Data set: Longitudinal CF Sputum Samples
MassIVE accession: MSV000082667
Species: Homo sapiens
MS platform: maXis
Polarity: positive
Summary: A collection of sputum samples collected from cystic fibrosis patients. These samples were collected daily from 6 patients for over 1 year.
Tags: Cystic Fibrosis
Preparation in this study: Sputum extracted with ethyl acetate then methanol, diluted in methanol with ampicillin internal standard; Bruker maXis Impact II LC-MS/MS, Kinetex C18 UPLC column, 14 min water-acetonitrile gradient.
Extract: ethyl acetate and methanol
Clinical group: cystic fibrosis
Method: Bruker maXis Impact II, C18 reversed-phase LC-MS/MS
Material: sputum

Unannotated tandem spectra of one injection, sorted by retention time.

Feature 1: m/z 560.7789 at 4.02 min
ms2 <- data.frame(mzs = c(116.0702, 120.0837, 159.0895, 166.0815, 201.1211, 228.1338, 229.1202, 263.1395, 269.1254, 316.1506, 344.1417, 360.2124, 398.1674, 450.7106, 451.7068, 465.2072, 509.2325, 509.7301, 510.2345, 544.2481, 558.7717, 559.2727),
  intensities = c(14, 21, 23, 13, 27, 11, 14, 17, 12, 34, 12, 15, 12, 12, 13, 34, 37, 22, 14, 12, 100, 62))

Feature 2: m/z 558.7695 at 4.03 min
ms2 <- data.frame(mzs = c(120.0830, 136.0783, 185.1261, 201.1218, 215.1361, 227.1734, 229.1527, 314.1793, 316.1294, 386.6807, 410.2198, 429.2325, 451.2121, 462.2099, 486.2217, 509.2373, 509.7321, 550.7703, 553.9679, 556.3631, 556.7076, 558.7700),
  intensities = c(16, 8, 18, 8, 9, 7, 9, 11, 10, 8, 7, 7, 16, 7, 13, 31, 7, 7, 7, 8, 7, 100))

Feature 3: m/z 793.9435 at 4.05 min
ms2 <- data.frame(mzs = c(183.0734, 185.1711, 215.1354, 229.1539, 272.1612, 383.2020, 418.2269, 567.3068, 572.2997, 593.2620, 645.2840, 662.3026, 702.3148, 759.2852, 765.8824, 776.3813, 789.4391, 790.3547, 790.4487, 791.4576, 792.4313, 793.9398),
  intensities = c(5, 5, 8, 24, 5, 5, 6, 6, 6, 5, 11, 7, 5, 5, 5, 7, 6, 6, 14, 5, 8, 100))

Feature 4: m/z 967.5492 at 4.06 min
ms2 <- data.frame(mzs = c(186.0771, 230.1178, 264.1374, 288.1385, 298.1783, 313.2244, 342.2088, 343.1895, 440.2903, 441.2820, 476.7731, 527.2815, 527.3497, 528.2799, 529.2797, 719.4430, 720.4262, 738.4365, 770.1771, 838.4050, 850.4661, 967.5472),
  intensities = c(12, 10, 10, 10, 11, 13, 10, 10, 22, 13, 10, 100, 9, 26, 11, 12, 10, 17, 9, 11, 9, 16))

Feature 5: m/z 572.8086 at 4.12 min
ms2 <- data.frame(mzs = c(120.0821, 130.0666, 132.1043, 143.1149, 159.0893, 199.1771, 213.1575, 215.1355, 219.1493, 227.1754, 229.1510, 245.1263, 247.1428, 248.1504, 273.1346, 274.1427, 301.1257, 340.2569, 362.2062, 414.2111, 439.3185, 512.2112),
  intensities = c(33, 15, 29, 15, 22, 23, 21, 15, 59, 34, 23, 25, 22, 17, 100, 15, 49, 19, 26, 20, 16, 15))

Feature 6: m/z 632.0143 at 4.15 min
ms2 <- data.frame(mzs = c(120.0862, 129.0992, 215.1434, 221.0538, 278.1530, 341.2188, 358.8123, 431.1208, 454.2561, 456.1534, 505.2694, 544.5484, 584.8449, 586.7504, 602.0052, 605.7910, 629.3428, 630.1227, 630.2883, 630.3200, 630.4091, 632.0134),
  intensities = c(13, 13, 9, 10, 11, 10, 12, 10, 12, 10, 11, 10, 13, 11, 10, 10, 10, 9, 11, 12, 10, 100))

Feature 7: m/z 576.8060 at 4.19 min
ms2 <- data.frame(mzs = c(86.0958, 120.0780, 121.0826, 173.1266, 201.1246, 219.1488, 229.1492, 230.0754, 245.1297, 247.1434, 248.1457, 288.2073, 305.1114, 361.1971, 362.2103, 363.2130, 417.2431, 453.7408, 564.3148, 565.3250, 566.7092, 576.8022),
  intensities = c(13, 48, 13, 10, 11, 100, 16, 20, 14, 50, 10, 10, 10, 11, 24, 15, 16, 13, 41, 18, 10, 13))

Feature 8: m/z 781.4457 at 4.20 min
ms2 <- data.frame(mzs = c(103.0534, 120.0816, 159.0916, 177.0860, 213.1574, 219.1484, 229.1544, 230.1604, 247.1423, 268.1677, 342.2023, 354.2082, 383.2035, 411.2136, 489.2863, 496.3197, 525.2983, 553.2975, 554.2949, 558.8028, 588.3391, 781.4451),
  intensities = c(17, 30, 22, 22, 32, 22, 100, 22, 28, 21, 49, 21, 22, 22, 20, 23, 34, 55, 19, 20, 17, 46))

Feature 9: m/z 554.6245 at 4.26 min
ms2 <- data.frame(mzs = c(86.0947, 120.0815, 143.0493, 165.1033, 166.0892, 184.0746, 185.0571, 201.1269, 202.0825, 214.1596, 229.1544, 230.0779, 248.1431, 259.1039, 276.1343, 277.1446, 281.1129, 343.1610, 388.1901, 389.2116, 446.2718, 554.6227),
  intensities = c(16, 30, 14, 31, 10, 15, 12, 16, 40, 17, 14, 71, 11, 13, 100, 13, 20, 20, 13, 13, 17, 11))

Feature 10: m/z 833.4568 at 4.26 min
ms2 <- data.frame(mzs = c(215.1409, 216.1455, 486.2544, 558.3331, 558.7865, 584.8173, 585.3176, 614.3583, 614.8407, 615.3462, 635.3807, 656.3649, 665.3698, 665.8616, 666.8814, 667.8698, 780.0167, 800.4262, 831.4293, 831.5032, 831.9390, 833.4463),
  intensities = c(22, 9, 19, 9, 10, 33, 22, 26, 22, 22, 8, 26, 23, 28, 11, 12, 10, 13, 100, 12, 57, 19))

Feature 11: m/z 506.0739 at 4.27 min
ms2 <- data.frame(mzs = c(86.0972, 101.1346, 120.0834, 129.1031, 132.1008, 171.1106, 187.1442, 199.1824, 215.1395, 226.1033, 227.1736, 229.1156, 240.1364, 260.1916, 268.1260, 272.1587, 286.1429, 371.2404, 382.2510, 442.4965, 454.7212, 497.3291),
  intensities = c(20, 12, 29, 29, 13, 18, 100, 15, 26, 14, 16, 12, 14, 26, 12, 15, 12, 13, 13, 14, 13, 16))

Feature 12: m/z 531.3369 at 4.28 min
ms2 <- data.frame(mzs = c(86.0986, 120.0818, 129.1054, 142.1242, 157.0939, 187.1445, 199.1779, 215.1398, 227.1742, 228.1338, 272.1602, 284.1964, 286.1711, 339.1661, 357.1688, 369.2090, 383.2637, 385.2438, 471.5362, 481.3110, 497.3179, 498.3343),
  intensities = c(13, 14, 17, 15, 11, 100, 11, 16, 13, 9, 9, 14, 10, 10, 12, 10, 10, 13, 8, 9, 15, 8))

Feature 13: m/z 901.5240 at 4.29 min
ms2 <- data.frame(mzs = c(136.0679, 229.1160, 244.1697, 302.1280, 356.2151, 397.2106, 415.2184, 415.2521, 416.2188, 528.2993, 529.2986, 530.3322, 545.2625, 609.3243, 614.3921, 641.3923, 657.3536, 770.4395, 771.4321, 843.1280, 897.3629, 901.5287),
  intensities = c(9, 9, 9, 15, 11, 23, 28, 17, 15, 66, 14, 14, 10, 10, 9, 35, 15, 25, 11, 9, 11, 100))

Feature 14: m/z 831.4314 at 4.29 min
ms2 <- data.frame(mzs = c(118.0834, 185.1343, 215.1401, 229.1570, 283.1368, 583.2959, 584.8234, 593.6242, 606.6123, 656.8616, 665.8777, 707.7758, 712.2875, 715.5665, 736.0606, 769.9136, 796.8651, 810.9232, 826.7156, 829.3881, 829.4174, 831.4308),
  intensities = c(8, 8, 20, 8, 8, 10, 13, 10, 8, 12, 12, 8, 13, 8, 10, 9, 9, 9, 9, 8, 12, 100))

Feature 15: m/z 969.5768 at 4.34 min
ms2 <- data.frame(mzs = c(242.1670, 279.1371, 316.1687, 365.2242, 395.3023, 407.2635, 410.2325, 423.2921, 430.2229, 502.1877, 547.2843, 548.2866, 643.2886, 728.9951, 738.4495, 743.4093, 744.3921, 746.4328, 786.7620, 966.5208, 967.5138, 969.5811),
  intensities = c(10, 12, 10, 9, 11, 9, 12, 14, 9, 10, 51, 43, 10, 10, 10, 43, 19, 11, 11, 12, 20, 100))

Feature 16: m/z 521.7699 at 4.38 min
ms2 <- data.frame(mzs = c(86.0991, 110.0684, 118.0668, 120.0796, 186.0904, 213.0858, 217.1330, 240.1300, 250.1249, 263.1386, 267.1290, 289.1142, 314.1547, 372.2361, 375.1636, 396.1925, 417.2565, 418.2612, 469.2429, 482.2361, 512.7626, 515.2985),
  intensities = c(12, 14, 11, 100, 9, 11, 16, 10, 11, 15, 10, 11, 9, 10, 13, 18, 28, 10, 11, 10, 28, 10))

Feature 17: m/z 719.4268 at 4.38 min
ms2 <- data.frame(mzs = c(104.0538, 215.1330, 246.0867, 359.1765, 360.1737, 361.1729, 415.2262, 432.2268, 440.2975, 458.2436, 472.2575, 473.2670, 521.3207, 543.3321, 554.3020, 570.4032, 571.3272, 572.3336, 577.5138, 684.4551, 717.3914, 719.4213),
  intensities = c(15, 11, 29, 100, 29, 15, 12, 20, 12, 29, 71, 18, 14, 13, 29, 11, 93, 39, 12, 13, 20, 34))

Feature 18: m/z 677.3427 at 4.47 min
ms2 <- data.frame(mzs = c(120.0814, 174.0839, 184.0715, 202.0818, 235.1077, 272.1069, 321.1538, 331.1417, 332.1271, 349.1526, 350.1534, 417.2466, 420.2220, 448.2178, 564.3116, 565.3218, 576.7977, 620.8300, 668.3255, 668.8310, 669.3282, 677.3427),
  intensities = c(19, 19, 9, 51, 14, 8, 15, 22, 12, 100, 16, 13, 14, 24, 27, 14, 15, 9, 9, 11, 17, 83))

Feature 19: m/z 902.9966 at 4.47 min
ms2 <- data.frame(mzs = c(213.1563, 342.2072, 377.7019, 441.2861, 477.2647, 570.4038, 588.3340, 589.3296, 590.3468, 617.3851, 637.3552, 693.7963, 717.2686, 771.8179, 820.4630, 855.1134, 865.7303, 893.6780, 896.5978, 898.6055, 901.4095, 902.9893),
  intensities = c(10, 16, 8, 10, 10, 6, 22, 8, 6, 7, 6, 6, 7, 6, 7, 6, 6, 7, 7, 8, 8, 100))

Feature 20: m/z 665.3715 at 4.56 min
ms2 <- data.frame(mzs = c(136.0728, 173.1288, 174.1375, 201.1227, 227.1740, 250.1577, 300.1849, 331.2383, 417.2480, 428.2831, 429.2914, 579.7841, 580.2876, 588.7906, 589.2957, 589.8071, 591.3489, 592.3538, 636.8459, 645.3405, 659.0282, 665.3669),
  intensities = c(8, 100, 10, 64, 6, 6, 6, 7, 6, 34, 12, 7, 6, 8, 6, 6, 25, 18, 6, 10, 6, 8))

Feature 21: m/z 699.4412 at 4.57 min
ms2 <- data.frame(mzs = c(86.0945, 120.0781, 132.0862, 136.0747, 183.1530, 211.1437, 212.1491, 233.1288, 233.1664, 279.1658, 286.1481, 308.1977, 394.3148, 395.1214, 421.2751, 534.3683, 535.3697, 583.8370, 586.3586, 587.3635, 681.4276, 686.0181),
  intensities = c(14, 12, 11, 20, 16, 56, 12, 11, 10, 10, 17, 35, 10, 10, 39, 16, 15, 11, 100, 42, 12, 10))

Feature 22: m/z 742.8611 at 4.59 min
ms2 <- data.frame(mzs = c(104.0533, 229.0634, 235.1096, 246.0917, 288.2068, 315.1151, 333.1177, 435.1710, 462.1854, 480.1883, 534.2370, 551.2692, 564.3168, 565.3209, 579.2523, 677.3143, 677.3572, 677.3991, 678.3410, 733.8527, 734.3563, 742.8602),
  intensities = c(12, 6, 6, 33, 13, 7, 23, 15, 11, 8, 6, 7, 27, 10, 12, 10, 8, 8, 6, 6, 12, 100))

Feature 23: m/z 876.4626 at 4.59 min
ms2 <- data.frame(mzs = c(120.0830, 187.1071, 215.1303, 282.2263, 341.2325, 347.1800, 350.1726, 420.1926, 645.3577, 702.3870, 728.0436, 762.4081, 783.4139, 783.5029, 783.9188, 784.3441, 785.4254, 809.7069, 829.4692, 856.1213, 874.6953, 876.4697),
  intensities = c(9, 100, 10, 9, 9, 9, 35, 9, 8, 11, 10, 9, 17, 10, 12, 10, 8, 8, 9, 10, 13, 28))

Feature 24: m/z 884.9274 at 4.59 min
ms2 <- data.frame(mzs = c(204.0945, 349.1506, 363.1479, 363.1743, 434.2099, 448.2154, 578.1733, 626.2819, 668.9157, 703.3797, 703.8525, 770.7544, 790.3781, 796.8714, 797.3862, 797.8821, 819.8461, 833.4091, 848.3504, 861.3622, 882.8469, 884.9285),
  intensities = c(10, 29, 15, 13, 16, 11, 10, 13, 11, 16, 10, 10, 11, 13, 11, 13, 10, 27, 11, 11, 13, 100))

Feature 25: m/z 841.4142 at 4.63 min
ms2 <- data.frame(mzs = c(120.0806, 187.0744, 267.1447, 276.1146, 321.1519, 342.1952, 349.1519, 381.1875, 397.2130, 448.2161, 591.3756, 649.3696, 659.3140, 663.3568, 668.3643, 704.8605, 746.9493, 796.8815, 830.9471, 831.1586, 839.4440, 841.4145),
  intensities = c(20, 23, 12, 29, 13, 12, 15, 10, 10, 11, 10, 11, 16, 10, 12, 19, 11, 18, 11, 11, 25, 100))

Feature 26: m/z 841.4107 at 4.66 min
ms2 <- data.frame(mzs = c(187.0723, 276.1197, 331.1430, 347.1576, 349.1467, 448.2193, 449.2282, 460.2439, 612.2907, 616.3372, 651.8356, 668.3345, 703.8540, 704.3739, 732.4003, 770.9218, 790.3629, 796.8768, 797.3827, 797.8916, 837.2043, 841.4071),
  intensities = c(19, 21, 7, 26, 9, 16, 10, 10, 8, 10, 8, 8, 20, 8, 9, 7, 11, 11, 21, 13, 8, 100))

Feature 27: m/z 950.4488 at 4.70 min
ms2 <- data.frame(mzs = c(86.0961, 148.0450, 173.0921, 363.1724, 364.1544, 554.6365, 579.2612, 760.8697, 769.9098, 791.7290, 796.0493, 802.9556, 809.3090, 837.2883, 854.0888, 891.8615, 898.4193, 942.4442, 947.4737, 948.1866, 948.4551, 950.4440),
  intensities = c(9, 8, 10, 9, 10, 9, 11, 8, 9, 9, 11, 11, 9, 10, 12, 9, 12, 12, 8, 10, 13, 100))

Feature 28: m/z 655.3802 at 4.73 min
ms2 <- data.frame(mzs = c(200.1444, 212.1009, 243.1315, 246.0876, 325.1900, 326.2400, 341.2165, 359.1753, 425.2392, 440.2911, 442.2673, 443.2709, 444.2617, 458.2365, 459.2442, 472.2598, 473.2629, 509.2710, 543.3323, 571.3281, 573.3298, 622.3555),
  intensities = c(13, 35, 12, 54, 27, 16, 19, 89, 18, 22, 100, 39, 17, 28, 20, 51, 31, 30, 16, 58, 15, 21))

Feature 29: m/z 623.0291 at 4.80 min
ms2 <- data.frame(mzs = c(110.0694, 136.0783, 141.1054, 173.0815, 188.0663, 211.1405, 215.1225, 342.1743, 354.9359, 375.2162, 393.9727, 414.2413, 416.9563, 428.1823, 455.9930, 475.9972, 477.9802, 478.0108, 514.3327, 540.0089, 558.0149, 623.0292),
  intensities = c(18, 16, 13, 18, 20, 17, 14, 15, 24, 14, 19, 13, 24, 13, 22, 22, 17, 20, 13, 84, 35, 100))

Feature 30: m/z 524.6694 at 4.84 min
ms2 <- data.frame(mzs = c(106.0643, 120.0793, 160.0425, 174.0576, 186.0851, 192.0448, 201.0671, 208.1036, 209.0806, 254.1403, 305.0880, 306.0978, 333.0875, 341.3061, 350.1258, 351.1180, 357.1915, 380.1641, 387.0823, 407.1238, 410.1817, 442.1983),
  intensities = c(19, 13, 100, 10, 9, 9, 11, 11, 10, 9, 12, 9, 29, 9, 16, 9, 9, 9, 9, 11, 14, 9))

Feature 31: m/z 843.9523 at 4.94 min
ms2 <- data.frame(mzs = c(86.0990, 129.0990, 173.0975, 215.1380, 245.1301, 346.1933, 519.2975, 525.7704, 546.3063, 672.8839, 680.3674, 717.3503, 720.3901, 728.9018, 768.3976, 827.5073, 831.3442, 835.9913, 838.4711, 838.6475, 842.3798, 843.9469),
  intensities = c(6, 6, 6, 7, 9, 12, 6, 6, 9, 6, 8, 6, 7, 10, 6, 7, 6, 6, 6, 6, 6, 100))

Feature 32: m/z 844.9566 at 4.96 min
ms2 <- data.frame(mzs = c(136.0755, 233.1140, 346.1954, 546.3217, 614.3352, 657.4362, 658.8581, 660.3643, 663.8536, 672.3687, 703.1498, 717.3942, 728.4067, 728.9128, 729.4089, 746.2563, 770.5221, 783.0705, 789.7505, 815.6387, 843.3967, 844.9447),
  intensities = c(14, 18, 27, 12, 15, 11, 17, 13, 15, 19, 12, 13, 12, 14, 13, 13, 11, 13, 13, 11, 14, 100))

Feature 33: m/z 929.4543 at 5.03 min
ms2 <- data.frame(mzs = c(127.0866, 220.1087, 288.2011, 313.1916, 345.1941, 373.1897, 417.2384, 428.2397, 677.3974, 739.8223, 835.9453, 836.4570, 854.9674, 925.8391, 925.9950, 926.4907, 926.5704, 926.9882, 927.4879, 927.7108, 927.9426, 929.4513),
  intensities = c(5, 6, 7, 7, 11, 9, 6, 7, 7, 6, 6, 9, 6, 9, 10, 6, 6, 6, 11, 7, 11, 100))

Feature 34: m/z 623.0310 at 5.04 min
ms2 <- data.frame(mzs = c(112.0874, 127.0858, 136.0750, 138.0089, 168.0252, 189.0838, 240.1284, 269.9572, 291.9375, 351.9571, 351.9852, 413.9872, 475.9882, 477.9905, 503.1726, 540.0057, 540.2848, 558.0144, 564.3194, 589.2616, 613.9846, 623.0296),
  intensities = c(10, 9, 12, 11, 10, 12, 15, 9, 10, 11, 10, 21, 32, 21, 9, 86, 10, 25, 19, 9, 11, 100))

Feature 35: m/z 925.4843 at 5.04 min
ms2 <- data.frame(mzs = c(187.0828, 373.1875, 375.1789, 399.2824, 447.2395, 553.7733, 564.3120, 705.2905, 777.3557, 786.4069, 824.1146, 837.2581, 889.8419, 905.8180, 918.5118, 920.4321, 921.4548, 922.0090, 922.2073, 922.2869, 922.8054, 923.0145),
  intensities = c(1, 1, 1, 1, 1, 1, 1, 1, 1, 1, 1, 1, 1, 1, 1, 1, 2, 100, 2, 1, 1, 38))

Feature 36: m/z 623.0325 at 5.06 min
ms2 <- data.frame(mzs = c(125.0723, 136.0736, 173.0963, 188.1338, 215.1394, 330.1447, 333.1151, 373.1984, 393.9697, 416.9778, 442.4523, 453.3202, 455.9833, 475.9966, 478.0027, 483.1677, 495.9597, 523.9509, 528.7963, 540.0136, 541.0121, 623.0336),
  intensities = c(14, 16, 13, 11, 12, 12, 11, 15, 27, 11, 11, 12, 16, 16, 22, 11, 13, 11, 12, 100, 12, 82))

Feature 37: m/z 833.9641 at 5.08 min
ms2 <- data.frame(mzs = c(258.1054, 262.1154, 322.1398, 323.1419, 450.2372, 451.1949, 451.2311, 452.2381, 519.2237, 563.3127, 564.3301, 575.5021, 662.3776, 730.4696, 747.9349, 755.7092, 770.0562, 775.4858, 776.5014, 802.4668, 831.8970, 833.9708),
  intensities = c(12, 11, 38, 13, 68, 10, 10, 13, 11, 16, 21, 10, 28, 13, 10, 11, 14, 19, 11, 12, 15, 100))

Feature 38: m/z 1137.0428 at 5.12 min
ms2 <- data.frame(mzs = c(244.1371, 274.0979, 366.1182, 393.2987, 483.6607, 547.2801, 593.7380, 842.2238, 871.2217, 892.8281, 898.4146, 946.0459, 1001.8401, 1004.3810, 1004.8526, 1018.5498, 1071.6719, 1078.8409, 1098.4866, 1133.9803, 1134.9924, 1137.0365),
  intensities = c(7, 7, 7, 6, 10, 7, 7, 7, 6, 7, 6, 6, 9, 7, 8, 6, 7, 7, 7, 7, 11, 100))

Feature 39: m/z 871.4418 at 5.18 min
ms2 <- data.frame(mzs = c(86.0969, 189.0960, 216.0994, 381.1740, 382.1840, 494.2571, 495.2505, 604.8237, 605.2949, 614.3311, 642.0685, 719.5175, 727.3799, 777.9075, 778.4128, 851.4319, 851.9656, 856.6576, 860.4392, 860.9498, 863.8538, 871.4413),
  intensities = c(10, 8, 9, 31, 18, 28, 8, 9, 8, 8, 7, 7, 11, 18, 12, 11, 9, 7, 15, 25, 8, 100))

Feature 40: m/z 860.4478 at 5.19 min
ms2 <- data.frame(mzs = c(216.0948, 228.1370, 267.1360, 329.1832, 363.1679, 381.1772, 382.1789, 494.2613, 607.3434, 613.8094, 614.3153, 670.3637, 670.8657, 708.3924, 727.8885, 777.9094, 778.4081, 778.9124, 851.4363, 851.9402, 852.4611, 860.4539),
  intensities = c(69, 23, 56, 18, 20, 100, 38, 82, 26, 18, 33, 39, 34, 17, 31, 67, 64, 39, 56, 59, 26, 40))

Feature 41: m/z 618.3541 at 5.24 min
ms2 <- data.frame(mzs = c(86.0952, 132.1021, 166.0907, 185.1640, 213.1605, 227.1784, 231.1697, 232.1726, 234.1190, 277.1134, 344.2513, 390.1891, 390.2302, 446.7350, 447.2412, 503.2641, 518.2622, 519.2128, 538.2285, 552.2717, 552.8096, 553.3165),
  intensities = c(54, 19, 14, 34, 44, 25, 100, 14, 40, 14, 17, 18, 13, 17, 17, 29, 18, 25, 13, 12, 24, 19))

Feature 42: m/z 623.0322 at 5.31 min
ms2 <- data.frame(mzs = c(120.0820, 154.0755, 201.1258, 216.1432, 290.9554, 311.9606, 351.9769, 353.9568, 391.9764, 393.9665, 450.2908, 471.1628, 476.0010, 477.9951, 483.7453, 539.0127, 540.0079, 555.8795, 558.0140, 561.7126, 581.7687, 623.0369),
  intensities = c(15, 13, 11, 12, 14, 20, 12, 11, 11, 11, 11, 11, 29, 51, 11, 11, 66, 11, 18, 12, 11, 100))

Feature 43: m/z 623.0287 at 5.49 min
ms2 <- data.frame(mzs = c(120.0875, 124.1176, 195.1595, 229.1530, 245.9951, 309.1262, 331.9632, 351.9552, 352.9454, 392.0050, 393.9612, 414.9841, 455.9855, 476.0011, 476.9872, 477.9922, 478.9984, 486.6799, 540.0052, 558.0114, 621.4288, 623.0302),
  intensities = c(13, 11, 13, 13, 11, 11, 14, 11, 14, 11, 19, 13, 21, 11, 14, 39, 13, 12, 65, 24, 19, 100))

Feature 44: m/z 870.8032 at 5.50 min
ms2 <- data.frame(mzs = c(175.0964, 176.0933, 203.0852, 260.1030, 261.1022, 345.1916, 346.2068, 373.1887, 391.1575, 477.2474, 504.2326, 542.4061, 618.2817, 627.6522, 703.3745, 758.0487, 778.9517, 784.0551, 804.4101, 842.4258, 865.7710, 867.0575),
  intensities = c(17, 25, 52, 54, 17, 75, 17, 100, 17, 15, 23, 20, 16, 17, 22, 17, 15, 15, 17, 16, 42, 18))

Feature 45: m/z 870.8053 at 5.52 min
ms2 <- data.frame(mzs = c(203.0854, 260.1029, 261.1093, 302.1556, 345.1931, 373.1868, 411.1985, 428.2380, 476.2421, 504.2284, 586.8229, 601.2549, 618.2761, 705.2999, 773.5403, 780.3223, 798.0637, 798.3968, 804.4035, 804.7408, 830.4296, 870.7928),
  intensities = c(26, 35, 26, 29, 42, 100, 34, 35, 32, 51, 29, 28, 30, 48, 32, 26, 31, 28, 37, 40, 26, 28))

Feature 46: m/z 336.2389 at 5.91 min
ms2 <- data.frame(mzs = c(87.0977, 129.1040, 130.1023, 132.0117, 139.0844, 150.0611, 155.8860, 164.9167, 175.1063, 182.9274, 184.9397, 186.1233, 197.0784, 225.1345, 238.1327, 238.2554, 242.1956, 243.1873, 250.2482, 293.2174, 321.2094, 328.2300),
  intensities = c(8, 100, 8, 10, 7, 7, 8, 10, 9, 11, 7, 13, 7, 9, 7, 8, 11, 9, 10, 9, 8, 7))

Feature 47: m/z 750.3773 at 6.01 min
ms2 <- data.frame(mzs = c(119.0890, 184.0731, 228.1345, 311.6803, 314.1490, 328.0855, 337.2372, 361.2797, 362.2699, 392.2971, 437.1936, 438.1915, 467.2389, 504.4540, 605.5538, 605.8163, 606.5546, 607.5508, 739.6481, 741.4799, 744.0836, 747.6347),
  intensities = c(9, 8, 9, 7, 8, 7, 10, 15, 7, 10, 100, 25, 7, 7, 12, 13, 20, 10, 8, 8, 10, 10))

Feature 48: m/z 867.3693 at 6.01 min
ms2 <- data.frame(mzs = c(238.0275, 417.2128, 438.3423, 453.1675, 454.1651, 456.1639, 467.2650, 502.3365, 615.3113, 647.8670, 660.7306, 661.5680, 664.3764, 669.3700, 735.7321, 803.1077, 803.7938, 842.3794, 847.7509, 854.8877, 855.4518, 865.1374),
  intensities = c(7, 10, 8, 100, 16, 16, 7, 7, 8, 8, 7, 7, 7, 8, 10, 7, 8, 7, 11, 12, 7, 7))

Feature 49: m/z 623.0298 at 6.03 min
ms2 <- data.frame(mzs = c(105.9852, 110.0666, 209.0533, 217.9713, 254.9358, 288.9912, 310.9926, 331.9561, 351.9591, 362.9058, 372.9384, 437.1938, 438.1929, 455.9732, 475.9915, 477.9962, 532.1402, 532.1900, 540.0017, 540.1818, 558.0212, 623.0319),
  intensities = c(15, 16, 16, 17, 17, 15, 25, 16, 32, 15, 15, 58, 19, 38, 16, 49, 23, 19, 100, 18, 51, 98))

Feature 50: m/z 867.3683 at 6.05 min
ms2 <- data.frame(mzs = c(102.0606, 113.0708, 171.0758, 299.1447, 437.1897, 448.1677, 449.2660, 453.1671, 454.1685, 454.2272, 455.1673, 456.1773, 467.2925, 468.3164, 551.1157, 619.0063, 628.3062, 690.9199, 765.9175, 833.3099, 845.9367, 865.4642),
  intensities = c(2, 2, 2, 2, 5, 2, 2, 100, 33, 2, 12, 4, 2, 2, 2, 2, 2, 2, 2, 2, 2, 2))

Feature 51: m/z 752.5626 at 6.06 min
ms2 <- data.frame(mzs = c(84.0817, 96.0895, 117.0691, 119.0921, 131.0835, 148.0589, 229.1344, 271.1145, 307.2863, 335.2134, 337.2722, 361.2732, 398.2195, 437.1908, 438.1918, 519.9052, 520.2617, 537.2322, 598.8000, 625.7947, 714.3550, 746.4359),
  intensities = c(6, 6, 6, 6, 6, 5, 5, 5, 5, 5, 8, 19, 5, 100, 30, 5, 5, 5, 5, 6, 5, 7))

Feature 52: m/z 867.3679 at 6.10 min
ms2 <- data.frame(mzs = c(198.9569, 203.0840, 276.1342, 277.1530, 354.3014, 370.2547, 391.2387, 404.1741, 416.2811, 437.1895, 453.1670, 454.1671, 455.1645, 569.2872, 691.4115, 693.3502, 722.8093, 731.5070, 740.5630, 788.3630, 791.0280, 817.5627),
  intensities = c(7, 7, 8, 9, 7, 9, 8, 7, 7, 8, 100, 14, 14, 8, 8, 7, 10, 7, 7, 7, 7, 7))

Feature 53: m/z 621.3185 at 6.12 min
ms2 <- data.frame(mzs = c(86.0996, 119.0498, 128.1026, 136.0750, 184.1120, 201.0860, 215.1382, 246.1557, 249.1595, 277.1539, 320.2081, 348.1945, 385.1163, 451.3073, 452.6520, 495.2278, 500.3689, 540.0058, 565.5402, 582.3682, 585.9799, 607.7941),
  intensities = c(18, 16, 16, 99, 14, 19, 19, 16, 100, 53, 16, 19, 17, 18, 18, 18, 18, 26, 21, 19, 15, 15))

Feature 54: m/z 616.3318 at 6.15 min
ms2 <- data.frame(mzs = c(86.0964, 102.0526, 103.0524, 136.0694, 225.1221, 284.1152, 338.1065, 402.7086, 421.3922, 451.1042, 471.2137, 473.1999, 501.8289, 502.3563, 544.6482, 552.9743, 554.7333, 566.9948, 572.7532, 573.2280, 614.4429, 614.7524),
  intensities = c(100, 45, 73, 44, 47, 44, 43, 51, 82, 59, 42, 66, 74, 57, 61, 54, 45, 50, 45, 53, 45, 55))

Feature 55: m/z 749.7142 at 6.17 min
ms2 <- data.frame(mzs = c(136.0764, 184.0729, 186.0802, 249.1594, 250.1634, 277.1547, 278.1595, 348.1893, 361.2765, 406.1712, 420.2225, 437.1897, 438.2024, 473.0777, 518.2917, 605.5471, 606.5535, 607.5482, 631.3710, 744.3740, 746.5815, 749.7073),
  intensities = c(33, 28, 8, 100, 12, 57, 12, 9, 17, 12, 10, 10, 11, 8, 8, 60, 35, 15, 10, 9, 12, 12))

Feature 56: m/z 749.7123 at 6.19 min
ms2 <- data.frame(mzs = c(86.0981, 136.0743, 137.0764, 184.0729, 215.1476, 249.1601, 249.1952, 250.1651, 277.1546, 313.2717, 348.1956, 361.2720, 419.2291, 517.2767, 518.2957, 605.5499, 606.5566, 611.5363, 743.7059, 746.5977, 747.6187, 749.7175),
  intensities = c(12, 43, 7, 26, 9, 100, 7, 17, 78, 7, 13, 10, 8, 9, 9, 35, 23, 9, 8, 25, 7, 34))

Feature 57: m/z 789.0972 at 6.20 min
ms2 <- data.frame(mzs = c(184.0734, 185.0798, 246.1537, 256.1621, 277.1524, 349.1908, 419.2343, 488.2541, 489.2570, 490.2592, 490.2914, 518.2934, 559.2982, 560.3007, 607.3358, 614.3568, 672.3898, 725.8839, 726.4098, 760.4211, 783.4260, 786.5916),
  intensities = c(48, 16, 11, 12, 16, 15, 17, 100, 31, 11, 16, 11, 47, 13, 12, 11, 28, 19, 13, 15, 20, 12))

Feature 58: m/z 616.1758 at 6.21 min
ms2 <- data.frame(mzs = c(130.0641, 153.0560, 202.2246, 251.1644, 253.1442, 255.1008, 287.1468, 303.0166, 340.8735, 346.1421, 410.1154, 415.2209, 498.1566, 543.3116, 557.1611, 558.1732, 559.1582, 564.3065, 582.9289, 601.1572, 614.1754, 616.1760),
  intensities = c(3, 3, 3, 4, 3, 3, 3, 3, 3, 3, 3, 3, 3, 3, 36, 10, 4, 3, 3, 3, 6, 100))

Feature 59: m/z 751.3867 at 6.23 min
ms2 <- data.frame(mzs = c(136.0763, 184.0720, 249.1609, 277.1520, 278.1553, 348.1879, 349.1956, 361.2714, 364.2602, 372.2393, 385.2708, 419.2285, 518.2978, 538.2675, 553.2343, 607.5616, 613.5443, 728.8670, 730.8347, 743.8806, 749.1469, 749.7271),
  intensities = c(36, 13, 100, 43, 20, 10, 11, 48, 14, 10, 14, 24, 15, 14, 10, 14, 14, 10, 10, 10, 14, 15))

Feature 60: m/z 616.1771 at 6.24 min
ms2 <- data.frame(mzs = c(85.0274, 101.0723, 132.9635, 185.1316, 293.1085, 298.1359, 318.1657, 327.0672, 377.7036, 431.7821, 471.9171, 498.1298, 554.6375, 556.2125, 557.1638, 557.2971, 558.1642, 559.1742, 606.2910, 613.4579, 614.1957, 616.1746),
  intensities = c(2, 3, 2, 2, 3, 3, 2, 2, 2, 2, 2, 2, 2, 2, 41, 2, 8, 2, 2, 2, 4, 100))

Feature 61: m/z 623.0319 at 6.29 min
ms2 <- data.frame(mzs = c(107.0863, 140.0806, 172.1091, 175.1523, 184.0776, 207.0969, 214.1271, 285.9510, 295.1067, 295.1491, 331.9539, 415.9631, 436.7186, 438.3169, 475.9944, 477.9948, 524.1652, 524.5005, 540.0013, 558.0229, 621.3858, 623.0307),
  intensities = c(12, 12, 13, 12, 12, 12, 11, 13, 15, 12, 14, 21, 12, 12, 18, 50, 13, 12, 82, 26, 13, 100))

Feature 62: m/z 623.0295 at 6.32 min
ms2 <- data.frame(mzs = c(82.9445, 109.1025, 191.9598, 201.1233, 247.9258, 265.2493, 287.9467, 289.9360, 329.9573, 397.2347, 411.9797, 415.9681, 457.9805, 474.9278, 477.9906, 495.2448, 519.7343, 540.0018, 558.0175, 574.5447, 602.0037, 623.0231),
  intensities = c(17, 16, 53, 15, 20, 20, 15, 23, 21, 17, 15, 20, 19, 18, 17, 15, 21, 100, 37, 16, 15, 84))

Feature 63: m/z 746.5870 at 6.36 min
ms2 <- data.frame(mzs = c(86.0956, 120.0770, 184.0707, 185.0760, 225.2230, 249.1587, 313.2703, 320.6969, 337.2683, 355.2857, 396.7260, 437.1859, 471.7744, 502.3175, 564.1481, 605.5454, 606.5529, 623.4032, 656.3332, 702.4226, 723.3770, 744.4651),
  intensities = c(7, 7, 100, 20, 7, 7, 7, 7, 9, 7, 8, 8, 7, 8, 7, 77, 29, 8, 9, 8, 7, 7))
